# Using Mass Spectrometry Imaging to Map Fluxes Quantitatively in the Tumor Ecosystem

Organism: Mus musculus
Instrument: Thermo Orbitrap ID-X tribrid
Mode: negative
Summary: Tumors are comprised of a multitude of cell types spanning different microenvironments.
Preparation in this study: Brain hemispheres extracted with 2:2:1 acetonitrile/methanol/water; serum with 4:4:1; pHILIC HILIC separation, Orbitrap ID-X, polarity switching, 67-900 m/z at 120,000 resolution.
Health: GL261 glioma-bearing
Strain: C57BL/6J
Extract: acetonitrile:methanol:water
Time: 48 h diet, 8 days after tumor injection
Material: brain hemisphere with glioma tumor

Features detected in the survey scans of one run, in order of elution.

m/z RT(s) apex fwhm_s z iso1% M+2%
663.569 106 2.8e3 22 - - -
570.373 106 2.6e3 6 - - -
582.337 106 2.6e3 15 - - -
97.931 106 2.6e3 15 - - -
93.009 106 2.5e3 19 - - -
567.364 106 2.4e3 7 - - -
568.366 106 2.3e3 9 - - -
248.080 106 2.2e3 17 - - -
569.370 106 2.1e3 7 - - -
339.199 106 2.1e3 15 - - -
664.571 106 2.1e3 11 - - -
464.315 106 2.1e3 17 1 37 -
462.299 106 2.0e3 17 - - -
564.351 106 2.0e3 8 - - -
237.124 108 3.2e4 9 1 10 -
147.066 108 9.8e3 7 - - -
133.991 108 9.5e3 7 - - -
94.979 108 8.6e3 15 - - -
114.936 108 8.6e3 9 - - -
112.984 108 7.9e3 6 - - -
101.024 108 5.5e3 15 - - -
452.278 108 5.1e3 7 - - -
116.934 108 4.4e3 19 - - -
288.778 108 4.3e3 9 - - -
311.169 108 4.2e3 23 1 28 -
122.032 108 4.1e3 6 - - -
455.289 108 3.0e3 7 - - -
145.050 108 2.7e3 11 - - -
162.982 108 2.3e3 20 - - -
130.087 108 2.1e3 28 - - -
409.235 108 2.0e3 6 - - -
145.014 110 3.6e4 7 - - -
90.018 110 2.0e4 6 - - -
125.035 110 1.1e4 6 - - -
82.954 110 9.7e3 6 - - -
143.035 110 9.7e3 7 - - -
123.902 110 9.3e3 11 - - -
121.028 110 6.2e3 9 - - -
103.004 110 5.4e3 6 - - -
175.025 110 5.0e3 7 - - -
